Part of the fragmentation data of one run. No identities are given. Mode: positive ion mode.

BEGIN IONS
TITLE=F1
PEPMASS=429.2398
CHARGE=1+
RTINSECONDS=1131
61.0262 190
67.0545 260
90.9759 999
91.0073 48
129.9875 52
158.9647 884
171.0682 53
215.0842 33
226.9486 119
234.8771 107
243.0093 64
243.2094 152
257.0983 169
257.1175 84
271.1726 53
315.1562 79
315.7894 31
358.3087 275
363.1767 50
383.1582 111
393.2868 68
393.3075 39
END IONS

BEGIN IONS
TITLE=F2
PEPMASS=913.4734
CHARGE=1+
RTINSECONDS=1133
158.9617 66
226.9501 136
288.9202 78
303.1499 33
407.1435 50
424.8904 38
494.2417 33
495.2547 33
609.7404 26
642.8067 13
655.0274 19
671.0098 15
671.2680 21
673.2322 45
680.0959 22
698.4730 17
709.2422 39
712.8842 31
719.2354 26
779.5764 36
790.5511 26
831.3863 41
847.8072 22
855.9312 37
858.0162 24
862.1746 15
907.3041 22
913.4742 999
END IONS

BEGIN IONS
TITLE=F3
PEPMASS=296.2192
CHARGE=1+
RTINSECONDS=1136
74.0953 999
80.9459 237
97.0240 345
201.1645 256
214.8251 193
215.9429 152
239.1242 88
250.0287 53
266.0153 224
296.2160 701
END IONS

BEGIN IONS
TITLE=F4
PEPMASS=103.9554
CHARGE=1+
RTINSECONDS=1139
60.2893 197
62.9275 999
62.9607 49
64.9782 365
END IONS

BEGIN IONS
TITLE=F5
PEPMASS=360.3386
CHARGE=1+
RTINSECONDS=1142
64.9770 147
79.9724 45
80.9469 144
83.0848 175
90.9756 999
91.9783 222
92.0570 146
136.0591 98
152.1211 54
158.9619 153
168.0363 89
184.2049 203
205.0830 136
232.8956 67
275.9305 137
301.1202 79
322.2662 49
324.2487 97
324.3585 50
328.3773 53
346.1635 44
348.7701 68
360.3366 741
END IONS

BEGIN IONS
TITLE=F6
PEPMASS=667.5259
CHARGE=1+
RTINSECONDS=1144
227.0638 18
268.8424 67
296.2755 18
322.7605 28
323.1445 51
327.2236 30
358.1091 32
377.2627 19
377.3264 54
396.9113 55
398.8816 92
404.9013 68
412.2256 53
417.9132 53
419.3410 82
438.8640 52
474.9251 16
525.2596 75
537.2388 107
539.8333 72
541.0464 125
544.8894 41
625.5505 79
626.3214 23
634.8637 15
640.3293 21
655.0132 30
667.5238 999
END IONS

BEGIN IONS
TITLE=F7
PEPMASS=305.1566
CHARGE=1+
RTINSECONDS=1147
72.0771 40
90.9754 66
121.0625 10
122.0728 60
165.1237 41
195.9998 27
222.8628 14
222.8757 5
224.0979 35
305.1575 999
END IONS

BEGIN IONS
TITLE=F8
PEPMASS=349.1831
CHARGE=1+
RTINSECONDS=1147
135.0792 57
135.1220 5
136.9276 67
137.1478 8
149.0590 88
154.1322 27
247.0934 72
247.1308 8
247.1540 11
282.0291 9
314.2705 10
315.9687 18
339.1365 24
349.1817 999
END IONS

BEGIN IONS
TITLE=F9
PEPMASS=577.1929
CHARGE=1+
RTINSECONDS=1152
112.0608 28
117.1545 30
216.9171 83
255.0095 30
256.1167 73
263.9084 26
311.1256 81
317.9012 80
322.2079 62
334.2059 47
359.2495 43
367.2004 144
377.8608 28
395.8719 169
429.1686 85
432.1368 61
443.0898 112
477.2719 79
488.7717 60
493.7593 28
503.3321 47
511.0628 26
521.1970 84
544.2502 191
544.6667 145
545.2750 117
575.0012 39
577.1926 999
END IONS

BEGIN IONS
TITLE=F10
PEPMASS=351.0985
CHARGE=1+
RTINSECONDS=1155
80.9491 263
81.0321 582
81.0580 36
84.0673 999
84.1112 68
90.9753 712
91.0029 62
99.0455 244
122.0304 131
124.8317 140
138.0624 745
195.0979 609
195.1630 49
207.9585 132
228.8865 65
232.8844 133
237.1054 340
237.1550 30
249.0555 148
254.2211 49
265.1686 118
294.0352 46
319.2187 203
322.3258 42
END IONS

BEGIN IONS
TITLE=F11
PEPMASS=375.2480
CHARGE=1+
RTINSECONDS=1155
80.0567 237
90.9748 278
101.0575 347
122.0753 66
146.9099 170
177.0814 37
184.8902 177
197.9012 54
246.1286 64
256.7569 70
277.1353 124
277.6930 104
289.1758 83
335.1200 96
343.2213 523
343.3008 23
344.2593 96
345.2393 153
348.1539 22
348.1849 17
351.1748 144
351.2182 22
359.1558 92
366.4479 31
375.2470 999
END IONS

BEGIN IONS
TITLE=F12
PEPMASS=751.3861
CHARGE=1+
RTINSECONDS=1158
163.0356 69
242.9249 61
270.1618 31
281.1700 30
287.1467 57
344.8570 23
407.1458 28
411.7366 13
466.2521 13
492.2145 36
492.8894 35
495.0183 131
524.3179 43
547.8276 35
548.7864 23
554.6895 51
557.7573 18
616.1831 17
616.5628 14
621.8301 23
631.4406 34
652.4200 39
658.5978 30
664.8297 32
684.8904 16
685.4294 36
717.3836 69
751.3851 999
END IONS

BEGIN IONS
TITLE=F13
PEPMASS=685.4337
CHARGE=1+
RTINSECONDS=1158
90.9749 63
247.0742 21
261.8796 39
262.9200 16
329.1153 16
334.8280 29
335.1219 39
354.8851 16
362.9662 15
368.8879 19
376.2436 52
380.2404 23
419.1935 15
425.5215 27
459.2742 17
465.8029 19
480.8727 21
481.1334 42
482.1559 29
516.1824 95
531.0912 17
540.2413 67
573.5673 14
587.3469 18
610.8943 23
618.4131 13
623.1729 14
685.4305 999
END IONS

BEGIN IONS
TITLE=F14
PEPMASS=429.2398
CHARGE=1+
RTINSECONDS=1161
72.0817 416
80.9444 187
90.9746 999
91.9799 352
92.0061 39
138.1304 156
158.9628 616
159.0358 55
160.0092 34
161.8730 45
225.8109 68
226.9490 474
246.8556 166
250.8560 396
261.1615 74
271.2384 315
271.2723 53
293.1713 111
331.1884 121
343.1544 120
347.1341 86
363.2094 262
363.2501 202
371.1573 118
372.9478 89
383.1437 112
384.2288 139
427.4322 92
END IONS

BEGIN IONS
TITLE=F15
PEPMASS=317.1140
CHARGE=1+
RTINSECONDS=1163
72.9648 65
95.0843 917
95.1276 56
135.1134 530
135.1436 51
161.1300 530
161.1687 42
171.0340 938
171.1093 42
172.9346 123
173.9586 185
183.1691 500
183.1968 112
207.0038 139
215.2333 288
249.9114 328
256.2616 999
256.3055 92
297.2273 533
END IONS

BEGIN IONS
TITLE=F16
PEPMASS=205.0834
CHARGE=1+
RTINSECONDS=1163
93.0318 222
100.9538 116
121.0269 999
122.0305 193
131.0712 130
137.0579 249
148.9229 234
149.0224 998
149.0816 42
150.0218 49
165.1133 57
175.9673 56
END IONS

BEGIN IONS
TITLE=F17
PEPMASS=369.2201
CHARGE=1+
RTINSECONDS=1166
80.9446 257
83.0838 292
83.1084 31
90.9755 42
101.0615 134
109.0975 30
129.0524 200
184.8882 159
217.0816 97
224.9728 30
227.1986 181
240.9209 193
253.1365 224
265.2155 50
267.1695 38
268.2631 338
271.1290 19
282.2817 92
283.2621 144
284.1281 75
301.1389 594
305.9756 47
310.3081 583
310.3855 20
311.3082 126
354.3343 159
369.2256 999
END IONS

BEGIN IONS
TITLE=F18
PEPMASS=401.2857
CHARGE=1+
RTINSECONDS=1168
83.0843 64
87.9806 20
95.0870 27
120.0968 23
134.0648 10
163.1471 119
166.0483 75
182.1454 11
217.0533 14
221.9681 18
229.7475 11
232.9715 63
235.0602 45
261.0438 81
283.2615 47
284.2620 50
310.3056 21
319.1310 33
340.3647 24
341.2032 46
363.2496 19
369.2053 47
401.2849 999
END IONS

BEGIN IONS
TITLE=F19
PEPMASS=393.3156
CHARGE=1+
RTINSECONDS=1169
71.0853 324
97.0624 199
111.0782 459
126.0529 493
129.0178 229
173.9727 272
195.0088 124
206.0236 88
210.9311 111
211.2192 78
212.0144 147
236.9956 215
249.0669 375
259.9423 90
261.0402 999
283.9406 151
290.2432 303
291.2435 514
293.0652 158
309.2037 75
327.6832 124
333.1927 317
335.2986 313
352.9626 101
377.1893 447
END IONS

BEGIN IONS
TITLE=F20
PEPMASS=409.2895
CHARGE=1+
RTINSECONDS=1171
86.0974 103
102.0910 17
127.0499 36
142.0450 55
149.1573 15
151.0031 76
160.0312 21
169.0505 55
171.0598 93
172.0608 79
181.0812 86
185.0087 28
194.0794 91
199.1631 52
207.8962 37
210.1086 33
236.9516 20
238.2388 13
274.9218 74
278.0195 91
279.1527 28
306.2375 36
309.1612 88
312.3492 13
351.2757 26
379.2024 40
379.2448 67
409.2900 999
END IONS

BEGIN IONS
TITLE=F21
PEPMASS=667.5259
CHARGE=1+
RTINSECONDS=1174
197.2219 60
206.9883 12
221.9035 15
247.1322 28
274.1143 52
322.7081 16
338.9605 35
356.9052 31
357.2348 46
380.9567 41
381.8202 16
401.2255 47
439.1063 19
441.2666 69
449.8028 20
456.2712 57
472.8062 25
534.9836 44
540.1017 46
561.3002 34
562.7389 83
579.1549 13
600.7604 17
603.0404 17
604.9284 14
619.1837 39
639.3516 13
667.5256 999
END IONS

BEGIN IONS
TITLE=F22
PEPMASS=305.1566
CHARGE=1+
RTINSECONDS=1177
71.0840 39
80.0486 77
80.0749 11
80.9466 73
90.9770 243
91.0126 12
95.0153 35
141.1042 28
155.0679 124
155.1035 11
155.1226 9
204.1162 104
204.2199 13
240.0323 48
245.1517 35
260.2215 59
305.1555 999
END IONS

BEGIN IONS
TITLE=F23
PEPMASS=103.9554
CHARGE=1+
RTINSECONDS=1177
68.1034 127
68.9069 44
75.7124 291
91.0540 999
END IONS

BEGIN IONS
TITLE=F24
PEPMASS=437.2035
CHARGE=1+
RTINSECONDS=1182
83.0836 288
89.0598 571
133.0846 192
133.1155 29
162.1025 96
165.0518 111
167.0652 63
177.1120 297
177.1699 32
190.0964 103
217.0316 78
217.1009 148
220.9298 206
220.9604 42
277.1372 72
283.7831 34
304.2308 80
311.1808 62
325.0609 32
335.0898 23
338.1186 53
358.3015 101
361.7914 124
377.2249 51
405.4045 32
406.3083 57
423.3279 74
437.2042 999
END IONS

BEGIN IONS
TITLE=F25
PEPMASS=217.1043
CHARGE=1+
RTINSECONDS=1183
69.0672 31
80.9473 725
80.9726 60
83.0422 35
119.0841 198
144.8793 107
149.1121 596
149.1592 22
162.9462 440
176.1406 469
176.2028 54
207.9010 63
217.1049 999
END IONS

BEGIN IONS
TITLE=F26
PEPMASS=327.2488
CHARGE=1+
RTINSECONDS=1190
86.9989 46
98.9808 69
107.0831 58
125.9866 8
138.0651 9
181.0827 62
186.2170 38
210.1184 7
229.1056 65
229.1334 12
255.1946 9
269.1284 44
283.1472 20
309.2558 50
325.2810 26
327.2506 999
END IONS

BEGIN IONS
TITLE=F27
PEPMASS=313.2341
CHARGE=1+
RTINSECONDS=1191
71.0486 159
71.0809 10
90.9744 122
91.0495 31
146.9084 262
147.0665 36
149.1175 12
164.8108 25
177.1287 26
177.9222 110
251.2341 92
254.2433 49
256.1201 133
295.8845 31
303.3729 57
313.2324 999
END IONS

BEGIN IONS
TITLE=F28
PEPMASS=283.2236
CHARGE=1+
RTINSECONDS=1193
80.9466 999
83.0480 294
92.0882 119
178.9627 295
181.1559 399
190.0764 457
205.1953 66
215.0794 152
215.8890 311
230.1281 592
246.2851 50
END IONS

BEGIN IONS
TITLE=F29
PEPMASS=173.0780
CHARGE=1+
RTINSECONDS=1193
60.9570 539
70.0637 999
89.8893 73
91.0532 381
134.9325 617
134.9724 35
137.8206 228
161.1230 357
END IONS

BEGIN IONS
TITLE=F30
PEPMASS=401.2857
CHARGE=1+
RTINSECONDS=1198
72.0891 37
82.0140 60
108.9486 7
138.1033 51
192.9226 80
192.9833 6
197.9744 75
206.1011 30
283.8668 17
289.1264 42
290.1271 63
292.7817 11
312.2963 25
326.2365 24
362.1571 19
366.0599 10
371.2318 46
385.2318 83
397.7506 8
399.1379 8
401.2859 999
END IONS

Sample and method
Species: Homo sapiens
Instrument: 6540 Q-TOF LC/MS
Study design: Human MAIT cells from healthy donors were stimulated for 16 h with cytokines (IL-12/IL-18), anti-CD3/CD28 antibodies or both, and compared with unstimulated cells. The study asks how TCR-dependent and TCR-independent stimulation change the intracellular metabolome.
Material: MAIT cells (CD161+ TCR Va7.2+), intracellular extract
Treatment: IL-12/IL-18 plus anti-CD3/CD28
Time: 16 h
Project: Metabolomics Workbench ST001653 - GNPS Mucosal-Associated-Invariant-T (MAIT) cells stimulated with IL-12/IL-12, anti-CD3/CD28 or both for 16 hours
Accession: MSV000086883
